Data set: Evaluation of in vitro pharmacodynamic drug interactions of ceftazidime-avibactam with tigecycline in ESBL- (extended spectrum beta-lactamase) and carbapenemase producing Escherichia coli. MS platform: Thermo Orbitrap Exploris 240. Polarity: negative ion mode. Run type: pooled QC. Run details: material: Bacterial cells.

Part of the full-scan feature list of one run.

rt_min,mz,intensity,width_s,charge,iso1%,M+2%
7.28,201.8023,1.2e6,5,-,-,-
7.28,193.8158,6.7e5,4,-,-,-
7.28,167.8367,2.6e5,4,-,-,-
7.29,136.8634,2.2e6,7,-,-,-
7.29,61.0182,2.1e6,10,-,-,-
7.29,153.8689,1.5e6,4,-,-,-
7.29,155.8659,1.0e6,4,-,-,-
7.29,138.8604,4.3e5,14,-,-,-
7.29,125.8993,2.4e5,7,-,-,-
7.29,187.8612,2.3e5,6,-,-,-
7.29,157.8629,1.8e5,3,-,-,-
7.29,232.9757,1.4e5,15,-,-,-
7.29,189.8583,1.4e5,6,-,-,-
7.30,229.0832,6.0e5,3,-,-,-
7.30,172.8255,3.3e5,5,-,-,-
7.30,216.9254,1.8e5,12,-,-,-
7.30,192.9589,1.7e5,5,-,-,-
7.30,263.8897,1.6e5,6,-,-,-
7.30,299.8664,1.5e5,6,-,-,-
7.30,154.8690,1.5e5,5,-,-,-
7.30,177.8255,1.3e5,5,-,-,-
7.30,297.8694,1.1e5,6,-,-,-
7.31,257.8194,1.7e6,4,-,-,-
7.31,255.8224,1.6e6,4,-,-,-
7.31,175.8285,1.2e6,4,-,-,-
7.31,169.8338,7.6e5,6,-,-,-
7.31,178.8233,6.1e5,4,-,-,-
7.31,259.8164,5.3e5,4,-,-,-
7.31,172.8259,4.4e5,4,-,-,-
7.31,329.1530,2.9e5,6,-,-,-
7.31,171.8317,2.8e5,2,-,-,-
7.31,261.8926,2.7e5,3,-,-,-
7.31,172.7992,2.6e5,5,-,-,-
7.31,171.0665,2.4e5,5,-,-,-
7.31,172.8609,2.2e5,4,-,-,-
7.31,219.8456,1.9e5,6,-,-,-
7.31,127.8976,1.5e5,17,-,-,-
7.31,246.9460,1.3e5,4,-,-,-
7.31,300.7493,1.3e5,4,-,-,-
7.31,256.8223,1.2e5,5,-,-,-
7.31,204.0879,1.1e5,4,-,-,-
7.31,253.8269,1.1e5,4,-,-,-
7.32,61.0182,1.8e6,2,-,-,-
7.32,194.9061,3.5e5,5,-,-,-
7.32,265.0379,3.2e5,4,-,-,-
7.32,172.8627,2.5e5,4,-,-,-
7.32,135.8950,2.4e5,31,-,-,-
7.32,294.1795,2.1e5,6,-,-,-
7.32,119.9472,2.1e5,5,-,-,-
7.32,172.8005,2.0e5,4,-,-,-
7.32,221.8427,1.7e5,4,-,-,-
7.32,178.8267,1.3e5,6,-,-,-
7.32,217.0300,1.2e5,5,-,-,-
7.32,243.0277,1.1e5,3,-,-,-
7.32,173.8295,1.1e5,7,-,-,-
7.32,137.8921,1.0e5,7,-,-,-
7.32,387.0518,9.9e4,4,-,-,-
7.33,159.8455,1.0e6,28,-,-,-
7.33,331.1501,1.1e5,4,-,-,-
7.34,166.8353,1.6e6,6,-,-,-
7.34,161.8426,1.1e6,30,-,-,-
7.34,168.8399,4.3e5,6,-,-,-
7.34,300.9683,3.8e5,20,1,21,-
7.34,155.9114,2.8e5,7,-,-,-
7.34,182.9303,1.5e5,6,-,-,-
7.34,168.9144,1.5e5,33,-,-,-
7.34,299.9720,1.1e5,4,-,-,-
7.34,236.1057,1.1e5,4,-,-,-
7.35,134.8949,1.9e6,9,-,-,-
7.35,157.9085,2.3e5,9,-,-,-
7.35,168.8426,1.8e5,6,-,-,-
7.35,440.9928,1.0e5,21,-,-,-
7.37,158.9394,1.8e5,10,-,-,-
7.37,146.8670,1.6e5,14,-,-,-
7.38,257.1146,3.1e5,7,1,19,-
7.38,130.8895,2.5e5,12,-,-,-
7.38,144.8700,1.4e5,14,-,-,-
7.39,193.8159,2.0e5,12,-,-,-
7.40,136.8634,1.4e6,6,-,-,-
7.40,170.0921,5.2e5,32,-,-,-
7.41,94.9252,6.7e5,8,-,-,-
7.42,166.8362,1.3e6,9,-,-,-
7.42,128.8924,2.7e5,14,1,14,-
7.43,61.0182,1.4e6,6,-,-,-
7.45,119.0730,6.7e5,20,-,-,-
7.47,60.0174,1.7e6,3,-,-,-
7.47,61.0182,1.2e6,4,-,-,-
7.47,154.0579,3.1e5,23,-,-,-
7.47,257.9250,2.0e5,15,-,-,-
7.47,174.9644,1.3e5,11,-,-,-
7.48,134.8949,1.3e6,2,-,-,-
7.48,222.9909,1.4e5,20,-,-,-
7.48,199.9541,1.4e5,14,-,-,-
7.48,166.9840,1.4e5,22,-,-,-
7.48,221.1549,9.8e4,11,-,-,-
7.49,276.9782,8.8e5,19,-,-,-
7.49,172.9581,7.1e5,14,-,-,-
7.49,332.9164,5.2e5,17,1,17,10
7.49,276.9318,5.2e5,15,-,-,-
7.49,96.9223,1.4e5,23,-,-,-
7.49,253.9419,1.1e5,12,-,-,-
7.50,198.9546,1.4e6,14,-,-,-
7.50,330.9193,1.1e6,17,-,-,-
7.50,293.1762,9.9e5,16,-,-,-
7.50,312.9087,7.8e5,18,-,-,-
7.50,250.9818,7.0e5,15,-,-,-
7.50,197.9582,3.6e5,15,-,-,-
7.50,252.9789,2.9e5,14,-,-,-
7.50,133.0522,2.3e5,2,-,-,-
7.50,154.9477,2.0e5,14,-,-,-
7.50,336.8989,1.8e5,19,1,30,-
7.50,277.9780,1.6e5,13,-,-,-
7.50,70.9462,1.4e5,13,-,-,-
7.50,197.0570,1.4e5,5,-,-,-
7.50,200.9514,1.2e5,13,-,-,-
7.50,434.8932,1.1e5,11,-,-,-
7.50,380.9062,1.1e5,16,-,-,-
7.51,136.8634,1.3e6,3,-,-,-
7.51,260.0195,3.5e5,8,-,-,-
7.51,278.9752,3.2e5,19,-,-,-
7.51,244.0456,3.0e5,7,-,-,-
7.51,319.0081,1.9e5,12,-,-,-
7.51,174.9644,1.8e5,10,-,-,-
7.51,172.8363,1.5e5,4,-,-,-
7.51,211.9314,1.1e5,12,-,-,-
7.51,172.8254,1.0e5,4,-,-,-
7.52,60.0174,1.4e6,3,-,-,-
7.52,314.9057,3.5e5,18,-,-,-
7.52,170.8388,2.0e5,3,-,-,-
7.52,262.0167,1.3e5,6,-,-,-
7.52,368.0386,1.1e5,7,-,-,-
7.53,180.0668,1.1e6,7,1,10,-
7.53,94.9252,9.2e5,7,-,-,-
7.53,185.0837,5.9e5,7,-,-,-
7.53,321.9509,5.7e5,6,1,6,52
7.53,319.9541,4.8e5,6,-,-,-
7.53,173.0044,2.8e5,9,-,-,-
7.53,311.9123,2.4e5,14,-,-,-
7.53,196.9945,1.6e5,14,-,-,-
7.53,325.9464,1.4e5,5,-,-,-
7.53,203.1040,1.3e5,6,-,-,-
7.53,175.0014,1.2e5,13,-,-,-
7.53,411.1375,1.2e5,6,-,-,-
7.53,328.1689,1.2e5,13,-,-,-
7.53,72.9432,1.0e5,13,-,-,-
7.53,243.0278,1.0e5,9,-,-,-
7.54,229.0832,1.6e6,6,1,8,-
7.54,134.8949,1.4e6,8,-,-,-
7.54,133.0523,9.9e5,4,-,-,-
7.54,222.0636,9.8e5,7,-,-,-
7.54,313.9602,6.6e5,8,1,5,87
7.54,252.9418,6.1e5,14,-,-,-
7.54,232.9249,4.9e5,16,-,-,-
7.54,220.9712,3.3e5,16,-,-,-
7.54,224.0607,3.2e5,7,-,-,-
7.54,215.0331,3.1e5,14,-,-,-
7.54,254.9389,2.6e5,13,-,-,-
7.54,241.0307,2.5e5,13,-,-,-
7.54,185.0570,2.3e5,6,-,-,-
7.54,300.0410,2.0e5,6,-,-,-
7.54,234.9313,1.9e5,13,-,-,-
7.54,169.0605,1.8e5,6,-,-,-
7.54,96.9698,1.6e5,22,-,-,-
7.54,222.9683,1.4e5,17,-,-,-
7.54,241.0015,1.2e5,15,-,-,-
7.54,268.9016,1.1e5,14,-,-,-
7.54,217.0300,1.1e5,14,-,-,-
7.54,314.9581,9.8e4,8,-,-,-
7.55,317.9530,2.1e5,9,-,-,-
7.55,251.9454,1.8e5,13,-,-,-
7.55,231.0720,1.5e5,7,-,-,-
7.55,187.0978,1.3e5,8,-,-,-
7.55,236.9282,1.1e5,12,-,-,-
7.56,199.0458,2.9e5,12,-,-,-
7.56,145.0509,1.6e5,10,-,-,-
7.56,356.9160,1.1e5,11,-,-,-
7.57,117.0195,1.0e6,9,1,6,-
7.57,75.0089,4.8e5,8,-,-,-
7.57,280.9380,1.1e5,12,-,-,-
7.58,313.9087,1.9e5,19,-,-,-
7.59,92.9281,1.5e6,21,-,-,-
7.59,275.9355,1.4e5,14,-,-,-
7.59,250.9454,1.2e5,16,-,-,-
7.60,89.0245,1.3e6,17,-,-,-
7.60,61.0183,1.2e6,4,-,-,-
7.60,94.9252,1.0e6,6,-,-,-
7.60,258.9213,7.0e5,16,-,-,-
7.60,165.8377,4.3e5,29,-,-,-
7.60,329.9231,3.2e5,17,-,-,-
7.60,331.9193,3.1e5,16,-,-,-
7.60,259.9209,1.5e5,15,-,-,-
7.60,88.0041,1.4e5,11,-,-,-
7.60,131.0352,1.4e5,8,-,-,-
7.61,136.8634,1.3e6,6,-,-,-
7.61,83.0252,8.8e5,20,-,-,-
7.61,275.9819,2.7e5,14,-,-,-
7.61,217.0486,1.0e5,12,-,-,-
7.63,223.0442,1.1e5,3,-,-,-
7.64,60.0173,2.0e6,3,-,-,-
7.64,210.9319,1.3e6,15,-,-,-
7.64,136.8919,6.8e5,32,-,-,-
7.64,286.9122,5.0e5,21,-,-,-
7.64,224.0406,4.4e5,4,-,-,-
7.64,209.9344,3.0e5,16,-,-,-
7.64,288.9092,2.4e5,17,-,-,-
7.64,217.0200,1.4e5,16,-,-,-
7.65,134.8949,1.9e6,4,-,-,-
7.65,302.0179,1.2e5,6,-,-,-
7.66,166.8353,1.3e6,23,-,-,-
7.66,156.9125,2.2e5,12,-,-,-
7.66,172.8620,1.2e5,13,-,-,-
7.67,156.0436,1.8e6,6,1,4,35
7.67,201.8023,5.8e5,11,-,-,-
7.67,155.8659,3.0e5,14,-,-,-
7.67,172.8356,2.7e5,8,-,-,-
7.67,249.1266,2.7e5,4,-,-,-
7.67,193.8158,2.6e5,8,-,-,-
7.67,146.0461,2.3e5,5,-,-,-
7.67,221.8426,1.7e5,9,-,-,-
7.67,242.9667,1.5e5,8,-,-,-
7.68,61.0182,1.7e6,6,1,4,-
7.68,255.8223,1.5e6,8,-,-,-
7.68,158.8470,5.9e5,14,-,-,-
7.68,223.7986,5.4e5,7,-,-,-
7.68,169.8338,5.1e5,13,-,-,-
7.68,221.8008,4.8e5,7,-,-,-
7.68,259.8164,4.7e5,8,-,-,-
7.68,225.7961,3.1e5,7,-,-,-
7.68,156.9911,2.8e5,9,-,-,-
7.68,219.8456,2.1e5,9,-,-,-
7.68,125.8992,2.0e5,12,-,-,-
7.68,172.8260,2.0e5,4,-,-,-
7.68,172.8367,1.9e5,6,-,-,-
7.68,172.8425,1.8e5,11,-,-,-
7.68,234.9761,1.7e5,10,-,-,-
7.68,172.8000,1.5e5,6,-,-,-
7.68,261.8926,1.3e5,6,-,-,-
7.68,127.8975,1.1e5,13,-,-,-
7.68,172.8387,1.1e5,4,-,-,-
7.68,263.8896,1.0e5,7,-,-,-
7.68,258.8190,1.0e5,6,-,-,-
7.69,257.8194,1.5e6,8,-,-,-
7.69,217.0033,4.4e5,11,-,-,-
7.69,180.0879,2.0e5,5,-,-,-
7.69,189.8616,2.0e5,8,-,-,-
7.69,209.9492,1.8e5,6,-,-,-
7.69,256.8222,1.2e5,8,-,-,-
7.69,244.9655,9.9e4,11,-,-,-
7.70,141.0172,9.9e5,9,1,5,-
7.70,155.0020,2.6e5,13,-,-,-
7.70,168.8073,1.2e5,5,-,-,-
7.70,191.8587,1.1e5,5,-,-,-
7.70,297.8693,1.0e5,6,-,-,-
7.71,134.8949,1.6e6,6,-,-,-
7.71,136.8634,1.4e6,8,-,-,-
7.71,166.8368,1.1e6,21,-,-,-
7.71,175.8285,5.1e5,5,-,-,-
7.71,240.9699,2.4e5,12,-,-,-
7.71,184.9275,2.0e5,7,-,-,-
7.71,170.8398,1.2e5,4,-,-,-
7.72,61.0182,1.7e6,8,-,-,-
7.72,201.0258,1.2e5,11,-,-,-
7.73,155.9114,4.1e5,9,-,-,-
7.73,182.9303,3.9e5,8,-,-,-
7.73,157.9085,3.0e5,10,-,-,-
7.73,300.9683,1.5e5,6,-,-,-
7.74,194.9061,3.5e5,11,-,-,-
7.74,276.9781,3.2e5,7,1,19,-
7.74,218.9223,1.3e5,9,-,-,-
7.74,171.1029,1.2e5,14,-,-,-
7.75,170.8297,2.4e5,3,-,-,-
7.75,193.8158,2.3e5,4,-,-,-
7.75,174.8396,1.5e5,12,-,-,-
7.77,311.9123,1.2e5,5,-,-,-
7.78,134.8950,1.2e6,5,-,-,-
7.78,130.8894,2.1e5,18,-,-,-
7.78,329.9230,1.6e5,6,-,-,-
7.78,336.8988,1.0e5,8,1,24,-
7.79,128.0355,1.6e6,5,1,5,-
7.80,117.0195,1.6e6,3,-,-,-
7.80,133.0523,2.2e5,4,-,-,-
7.81,112.9858,8.1e5,6,-,-,-
7.81,197.9582,1.6e5,15,-,-,-
7.85,131.0352,3.8e5,7,1,6,-
7.85,145.0509,3.4e5,8,1,8,-
7.85,187.0978,2.4e5,11,1,15,-
7.86,116.0355,2.2e5,12,1,9,-
7.86,112.9995,1.8e5,11,-,-,-
7.86,98.0249,1.4e5,21,-,-,-
7.86,159.0666,1.3e5,10,-,-,-
7.86,102.0198,1.1e5,11,-,-,-
7.87,112.9858,1.1e6,7,1,2,-
7.87,75.0089,6.4e5,5,-,-,-
7.87,173.0821,2.3e5,9,1,11,-
7.87,70.9462,1.8e5,9,-,-,-
7.87,72.9432,1.5e5,10,-,-,-
7.88,68.9959,1.3e5,16,-,-,-
7.89,61.0182,4.9e5,4,-,-,-
7.89,88.0041,1.5e5,15,-,-,-
7.90,60.0174,7.1e5,2,-,-,-
7.91,83.0252,1.2e6,8,-,-,-
7.91,136.8634,8.6e5,6,-,-,-
7.92,198.9546,6.3e5,14,-,-,-
7.92,276.9318,2.8e5,14,-,-,-
7.93,75.0089,6.5e5,5,-,-,-
7.93,330.9193,6.1e5,7,1,25,46
7.93,312.9087,4.1e5,7,1,25,43
7.93,258.9213,3.8e5,14,-,-,-
7.93,252.9419,2.4e5,17,-,-,-
7.93,162.9827,1.9e5,16,-,-,-
7.94,250.9818,2.2e5,6,-,-,-
7.94,278.9752,1.1e5,6,-,-,-
7.96,112.9858,8.6e5,6,-,-,-
7.96,276.9782,3.1e5,6,-,-,-
7.96,288.9093,1.2e5,6,-,-,-
7.97,92.9282,1.1e6,4,-,-,-
7.97,83.0252,1.1e6,9,-,-,-
7.97,208.9349,1.1e6,6,-,-,-
7.97,210.9318,4.4e5,6,-,-,-
7.97,155.9114,3.3e5,4,-,-,-
7.97,167.8349,1.1e5,6,-,-,-
7.97,209.9344,1.0e5,5,-,-,-
7.97,191.8584,9.9e4,3,-,-,-
7.98,164.8364,1.8e6,7,1,18,56
7.98,134.8949,1.6e6,6,-,-,-
7.98,136.8919,4.8e5,6,-,-,-
7.98,194.9062,3.7e5,4,-,-,-
7.98,157.9085,2.5e5,5,-,-,-
7.98,115.0403,1.9e5,54,-,-,-
7.98,187.0727,1.8e5,3,-,-,-
7.98,178.8233,1.7e5,6,-,-,-
7.98,101.0246,1.5e5,53,-,-,-
7.99,176.8264,1.6e6,5,-,-,-
7.99,136.8634,1.5e6,6,-,-,-
7.99,174.8273,1.4e6,6,-,-,-
7.99,182.9304,5.9e5,3,1,15,44
7.99,175.8285,3.8e5,4,-,-,-
7.99,87.0089,2.7e5,34,-,-,-
7.99,135.8950,1.8e5,6,-,-,-
7.99,119.9472,1.3e5,4,-,-,-
7.99,216.9254,1.3e5,7,-,-,-
8.00,223.7986,1.5e6,3,-,-,-
8.00,221.8008,1.4e6,3,-,-,-
8.00,108.9022,9.6e5,4,-,-,-
8.00,225.7961,8.4e5,3,-,-,-
8.00,153.8689,7.2e5,4,-,-,-
8.00,209.9493,6.6e5,2,-,-,-
8.00,110.8992,5.9e5,4,-,-,-
8.00,155.8659,5.5e5,3,-,-,-
8.00,167.8370,5.0e5,4,1,10,-
8.00,189.8617,3.2e5,2,-,-,-
8.00,227.7939,2.2e5,3,-,-,-
8.00,171.8322,2.2e5,4,-,-,-
8.00,125.8993,2.0e5,9,-,-,-
8.00,258.8193,1.8e5,2,-,-,-
8.00,334.6947,1.6e5,3,-,-,-
8.00,197.8524,1.3e5,2,-,-,-
8.00,146.9663,1.3e5,3,-,-,-
8.00,200.8058,1.1e5,2,-,-,-
8.00,316.7232,1.0e5,3,-,-,-
8.00,218.9224,1.0e5,7,-,-,-
8.00,195.8556,1.0e5,2,-,-,-
8.00,154.8691,1.0e5,3,-,-,-
8.01,89.0245,1.8e6,4,1,4,3
8.01,123.9023,8.1e5,7,-,-,-
8.01,125.9005,3.1e5,7,-,-,-
8.01,116.9727,2.1e5,9,-,-,-
8.01,332.6973,1.8e5,3,-,-,-
8.01,129.0560,1.7e5,80,-,-,-
8.01,201.0258,1.6e5,9,1,16,-
8.01,127.8975,1.2e5,7,-,-,-
8.01,112.8962,1.1e5,4,-,-,-
8.01,258.7645,9.8e4,2,-,-,-
8.02,180.9238,6.2e5,2,-,-,-
8.02,102.0562,1.2e5,9,-,-,-
8.02,155.8745,1.1e5,3,-,-,-
8.03,75.0089,5.3e5,9,-,-,-
8.03,221.0309,3.2e5,2,-,-,-
8.03,242.9667,2.4e5,45,1,13,-
8.03,171.1030,1.1e5,51,-,-,-
8.04,156.9126,3.0e5,14,-,-,-
8.04,157.0170,1.6e5,5,-,-,-
8.04,402.8339,1.2e5,5,-,-,-
8.04,304.8563,1.2e5,5,-,-,-
8.04,179.0384,1.1e5,12,-,-,-
8.05,61.0182,1.9e6,8,-,-,-
8.05,158.9951,3.8e5,4,-,-,-
8.05,106.0413,2.3e5,17,-,-,-
8.05,404.8310,1.1e5,6,-,-,-
8.06,230.9236,1.9e5,7,-,-,-
8.06,314.8852,1.4e5,7,-,-,-
8.07,330.8984,5.2e5,7,1,6,15
8.07,118.9310,2.7e5,7,-,-,-
8.07,430.8734,1.4e5,6,-,-,-
8.07,414.8602,1.4e5,6,-,-,-
8.08,524.8548,5.6e5,6,1,11,70
8.08,552.8948,1.7e5,6,-,-,-
8.08,412.8626,1.7e5,8,-,-,-
8.08,510.8391,1.1e5,6,-,-,-
8.09,338.9298,1.8e6,7,1,9,21
